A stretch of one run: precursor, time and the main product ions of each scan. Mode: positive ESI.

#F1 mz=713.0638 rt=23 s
MZ: 177.0424 179.0402 232.0432 244.9546 283.0500 285.0447 287.0427 336.0503 338.0524 340.0464 342.0423 389.0550 391.0526 393.0503 395.0425 442.0696 444.0552 446.0516 448.0515 466.9068 497.0542 499.0562 501.0535 550.0790 552.0588 553.0589 554.0584 572.9691 605.0600 607.0587 630.9393 658.0727 660.0578 677.2392 695.1196 713.0652
norm. int.: 131 127 72 112 214 390 236 323 949 732 182 124 523 414 118 103 748 1000 359 77 462 956 646 72 211 112 264 77 175 276 98 100 131 106 72 331

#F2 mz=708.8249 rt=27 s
MZ: 136.9400 176.8708 218.9436 234.9165 316.9194 332.8839 332.8998 414.8937 512.8638 512.8846 512.9641 528.8461 610.8438 708.8311
norm. int.: 256 82 127 745 505 83 319 350 577 360 46 306 1000 510

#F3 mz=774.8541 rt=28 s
MZ: 136.9419 218.9429 234.9124 300.9478 316.9213 332.8871 332.9047 398.9122 414.8907 480.9175 480.9360 496.9018 513.0056 578.8895 578.9058 578.9421 594.8693 594.8915 616.7852 616.8430 676.8485 676.8773 772.3536 774.8522
norm. int.: 249 210 177 325 777 223 53 245 279 237 126 1000 130 243 490 208 158 53 72 36 75 412 40 584

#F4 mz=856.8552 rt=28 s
MZ: 136.9349 234.9100 316.9203 398.9214 480.9319 496.8983 578.9034 600.8415 674.7426 676.7733 698.7451 758.9002 775.0466 796.7687 827.1495 856.8424
norm. int.: 259 45 289 413 518 329 497 217 307 230 546 244 247 1000 255 951

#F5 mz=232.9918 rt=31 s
MZ: 107.0754 111.1233 111.1285 146.8753 198.1150 232.9941
norm. int.: 46 58 35 13 16 1000

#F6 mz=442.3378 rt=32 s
MZ: 59.0503 117.0905 175.1318 233.1722 251.1865 291.2162 349.2517 425.2507 425.3096 442.3359
norm. int.: 126 103 176 68 22 99 26 29 1000 679

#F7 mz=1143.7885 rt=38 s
MZ: 376.2603 393.2870 751.5128 768.5385 1143.7909
norm. int.: 564 1000 259 823 177

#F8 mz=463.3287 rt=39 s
MZ: 88.0774 147.0704 194.1167 302.1931 325.9919 341.0215 342.0210 376.2597 418.2249 430.0915 446.1180 446.1356 463.3296
norm. int.: 116 28 41 26 25 28 128 1000 38 159 135 34 958

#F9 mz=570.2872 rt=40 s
MZ: 116.9677 134.9801 195.0358 371.2249 376.2630 535.3969 570.2872
norm. int.: 121 28 1000 27 30 26 973

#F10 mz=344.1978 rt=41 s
MZ: 59.0627 77.0369 85.0287 98.9867 115.0526 135.0442 152.0664 159.0454 171.0474 175.0012 201.0521 215.0243 233.0347 286.1437 309.2100 309.2472 327.0127 327.0777 327.1964 327.2137 344.2010
norm. int.: 1000 27 54 31 22 53 25 26 20 27 317 119 62 710 27 27 79 976 74 23 875

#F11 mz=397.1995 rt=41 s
MZ: 71.0881 119.0849 128.0604 149.0222 150.0272 173.0959 195.0363 216.9544 249.0763 256.9696 262.1463 305.1890 337.2168 338.9691 380.2150 380.2639 397.2051
norm. int.: 46 266 62 212 218 120 26 40 29 176 119 64 67 101 357 1000 759

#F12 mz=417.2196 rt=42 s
MZ: 105.0661 116.0608 119.0854 120.0891 121.0938 133.0636 135.0805 136.0837 237.1087 417.2183
norm. int.: 12 13 530 350 95 30 46 23 18 1000

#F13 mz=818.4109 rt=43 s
MZ: 119.0834 135.0814 281.1412 376.2504 376.2693 387.1662 387.1866 387.1972 397.2099 404.2122 415.2113 432.2310
norm. int.: 120 41 50 78 58 59 76 39 80 121 1000 357

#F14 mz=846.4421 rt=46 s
MZ: 119.0855 135.0802 281.1388 415.2121 432.2386 846.4401
norm. int.: 105 25 54 1000 504 244

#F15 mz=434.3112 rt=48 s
MZ: 59.0626 119.0865 120.0879 121.0927 135.0800 136.0835 137.0878 283.1438 314.9871 376.2573 399.3189 416.2163 417.2186 434.3118
norm. int.: 126 32 24 6 13 8 5 9 9 21 9 8 101 1000

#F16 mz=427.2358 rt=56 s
MZ: 59.0625 195.0464 232.9894 324.3260 337.8678 343.8909 344.9890 363.3194 409.3273 410.2316 427.2361
norm. int.: 328 12 34 69 21 16 21 16 79 11 1000

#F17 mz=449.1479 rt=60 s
MZ: 151.0233 163.0128 260.9891 337.0259 393.0866 449.1456
norm. int.: 17 64 126 409 819 1000

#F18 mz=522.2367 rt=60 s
MZ: 260.9915 337.0226 393.0870 449.1493 466.1843 505.2183 522.2390
norm. int.: 66 120 403 1000 20 100 168

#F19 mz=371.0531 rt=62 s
MZ: 59.0622 116.9678 129.0564 132.1031 134.9759 150.8455 175.0151 195.0353 231.0770 232.9785 259.0815 268.2606 280.1074 292.9933 311.0073 315.1359
norm. int.: 560 337 218 91 77 98 627 778 151 71 160 499 67 170 210 1000

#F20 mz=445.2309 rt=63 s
MZ: 59.0626 73.0475 147.0651 149.0504 207.0273 207.0385 220.9745 280.8614 281.0542 296.9845 314.9987 324.9886 324.9976 341.0201 359.0396 384.9001 391.3018 391.3605 428.3452 429.0876
norm. int.: 442 180 172 67 39 197 20 46 69 71 97 82 49 1000 52 108 27 27 57 785

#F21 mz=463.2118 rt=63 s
MZ: 59.0622 73.0456 147.0681 195.0306 207.0296 298.9541 324.9859 325.9837 341.0192 342.0194 360.0286 409.3007 430.0876 445.3279 446.1176 463.2090
norm. int.: 266 66 53 81 80 50 65 203 418 764 207 29 861 123 1000 737

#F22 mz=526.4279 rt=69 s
MZ: 59.0618 89.0609 133.0839 177.1077 249.1888 283.1781 327.2012 335.2246 383.1825 450.3201 468.2960 468.3121 473.3480 509.3672 509.4011 509.4214 526.4319
norm. int.: 27 73 95 63 41 19 357 24 13 59 14 46 29 53 158 30 1000

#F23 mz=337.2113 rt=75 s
MZ: 59.0622 59.0834 201.0502 216.9497 256.9730 274.9839 279.0968 320.2062
norm. int.: 1000 21 51 170 83 28 147 21

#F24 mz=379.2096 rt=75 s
MZ: 57.0759 84.0928 98.9776 100.1164 101.0659 101.1197 101.1255 113.1291 149.0224 172.9451 195.0354 214.9539 232.9579 232.9784 237.9224 249.0786 256.9719 257.0058 258.9455 258.9655 274.9768 275.0154 275.0272 280.0954 316.9164 318.9510 361.1954 361.2812 362.0985
norm. int.: 32 43 139 122 42 153 42 30 496 74 39 1000 178 64 22 111 112 67 293 143 46 70 46 47 75 50 53 133 27

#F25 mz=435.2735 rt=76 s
MZ: 59.0614 71.0856 165.0167 193.0122 211.0199 211.0359 216.9531 305.1389 305.8615 314.9721 314.9877 315.1526 323.1536 374.9417 375.0127 375.0401 377.1202 390.2372 417.3415 435.2722
norm. int.: 60 34 47 787 91 38 31 1000 27 31 108 28 179 20 20 40 41 72 71 356

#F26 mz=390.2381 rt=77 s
MZ: 57.0724 116.9685 117.9739 134.9766 195.0350 196.0395 222.1158 222.1273 223.1088 263.2353 306.1806 307.1614 329.9847 355.2841 372.0673 373.2309 373.2500 373.3036 390.2396
norm. int.: 45 21 7 7 78 101 6 10 15 14 297 6 6 18 7 7 7 25 1000

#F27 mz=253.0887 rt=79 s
MZ: 59.0623 88.9372 116.9673 134.9794 152.9866 195.0358 253.0904
norm. int.: 358 36 749 56 21 1000 76

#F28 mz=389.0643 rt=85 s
MZ: 116.9679 134.9784 152.9902 195.0365 223.0624 281.0523 329.0022 371.0544 389.0656
norm. int.: 281 31 26 1000 28 28 26 210 54

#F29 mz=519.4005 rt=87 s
MZ: 145.1004 175.1502 184.0745 195.0326 219.1737 293.2515 336.9745 398.9769 403.3564 465.3725 466.3737 501.3908 519.4063
norm. int.: 25 109 639 144 31 141 114 124 124 400 45 1000 595

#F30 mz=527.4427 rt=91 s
MZ: 59.0622 89.0609 104.1061 133.0858 134.0878 177.1112 195.0340 219.1704 221.1327 238.9959 326.1747 327.2012 328.2033 333.1679 386.2610 386.2783 407.1938 413.2686 425.2088 450.0918 467.1542 468.2873 469.2769 469.3564 491.2993 502.3282 507.1516 509.3034 509.3929 510.4073 525.7546 527.4381
norm. int.: 240 15 7 52 5 11 11 16 5 9 6 79 41 6 7 14 7 5 5 7 13 21 6 6 8 8 10 6 16 61 16 1000

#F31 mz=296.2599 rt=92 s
MZ: 59.0499 101.0596 149.0247 166.0155 184.0210 195.0379 237.0827 238.0850 240.0843 279.1734 279.2101 296.2609
norm. int.: 28 36 778 93 98 358 83 189 168 181 60 1000

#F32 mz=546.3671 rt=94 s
MZ: 89.0612 121.0638 124.9996 133.0859 147.0798 165.0894 177.1107 184.0730 209.1214 247.2048 291.2336 315.1868 335.2570 359.2204 403.2332 449.3847 485.3483 528.3387 529.3746
norm. int.: 54 43 42 115 24 56 65 1000 23 109 198 35 59 22 221 22 27 69 893

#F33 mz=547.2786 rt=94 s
MZ: 59.0623 86.0972 89.0588 121.0661 124.9987 133.0837 147.0817 165.0912 166.0609 166.0908 177.1104 184.0728 185.0763 209.1120 247.2077 291.2345 292.2410 316.2105 383.1372 401.1407 404.2305 427.0095 427.0292 427.1274 487.0229 529.3436 529.3723 530.3773 530.4162 547.2775
norm. int.: 171 26 14 32 15 47 11 14 11 23 17 413 116 19 24 22 61 12 46 29 25 53 20 18 19 25 15 507 27 1000

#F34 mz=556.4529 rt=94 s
MZ: 223.1709 249.1856 319.2664 343.2607 361.2725 371.2270 375.3568 379.2850 391.3540 393.3737 405.3731 415.2849 457.4051 467.3912 485.3957 503.4077 521.4200 539.4296 556.4454
norm. int.: 32 21 22 51 37 96 37 80 104 49 50 55 54 74 40 365 1000 346 153

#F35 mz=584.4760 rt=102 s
MZ: 89.0617 104.1081 116.9665 133.0848 177.1082 195.0348 196.0392 251.1968 327.1989 345.2141 371.0494 371.2256 372.0604 389.0590 390.0714 390.2898 391.3600 407.3208 421.2319 459.2433 483.2334 496.3351 497.3390 502.3552 503.3985 521.4227 524.3268 525.1679 525.2350 528.2739 531.4345 549.4496 566.0745 567.4546 582.6171 584.4689
norm. int.: 29 24 21 69 39 108 59 21 31 18 39 243 57 29 28 21 29 17 114 22 16 39 121 19 45 31 66 31 76 18 80 284 25 166 19 1000

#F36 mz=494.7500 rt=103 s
MZ: 59.0638 117.0127 165.0354 183.0359 184.0712 195.0398 228.9971 229.0128 271.0479 283.2603 300.2878 405.7337 435.1756 441.3355 458.3718 459.4058 477.2233
norm. int.: 51 103 49 122 290 106 309 57 125 128 501 76 1000 80 41 41 664

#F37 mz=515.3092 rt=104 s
MZ: 86.0981 104.1079 118.9193 162.9399 162.9488 181.0229 181.1608 184.0703 192.9558 222.0208 237.0865 240.0998 242.9084 281.2575 295.1955 296.0638 299.2588 313.2740 316.9459 346.0186 419.1914 419.2555 431.1825 449.1847 449.1984 456.2335 475.2036 478.2636 478.3316 485.7782 496.3382 513.6517 515.3131
norm. int.: 7 97 8 6 10 11 8 10 6 6 7 19 5 5 9 6 9 36 10 8 14 24 29 5 7 5 8 29 109 56 8 9 1000

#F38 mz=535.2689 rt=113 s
MZ: 59.0620 104.1076 195.0375 222.1563 223.1798 228.9975 255.1587 256.9602 256.9755 310.8810 363.1681 414.9495 418.3759 420.1998 430.9749 435.1772 475.2027 475.2906 476.2252 477.2064 477.2236 479.2539 517.3951 518.3912 535.2674
norm. int.: 207 5 32 5 5 12 31 17 16 12 11 37 7 23 7 16 45 19 11 15 7 13 23 19 1000

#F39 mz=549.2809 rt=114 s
MZ: 59.0618 184.0730 185.0791 195.0355 229.0022 355.1844 435.1684 489.1392 489.2498 490.1899 493.2096 493.2437 513.2212 531.3483 531.4373 547.5497 549.2848
norm. int.: 148 44 14 22 13 6 18 8 5 5 8 9 5 5 16 9 1000

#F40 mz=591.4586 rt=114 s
MZ: 59.0619 183.0429 184.0720 195.0368 279.2266 349.2036 403.3405 427.0165 435.1597 436.1786 445.0106 447.3508 461.3573 485.1595 492.2406 494.4100 494.4240 511.4291 511.4425 522.3533 531.1859 531.3409 533.3491 537.4288 555.4386 556.3168 556.4532 573.4572 574.3996 574.4587
norm. int.: 100 32 39 54 82 29 21 64 73 33 22 22 22 23 46 40 43 29 67 36 48 102 1000 24 43 24 24 233 56 93

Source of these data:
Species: Homo sapiens
Sample: material: fasted plasma; clinical group: healthy control; method: positive mode QTOF
Dataset: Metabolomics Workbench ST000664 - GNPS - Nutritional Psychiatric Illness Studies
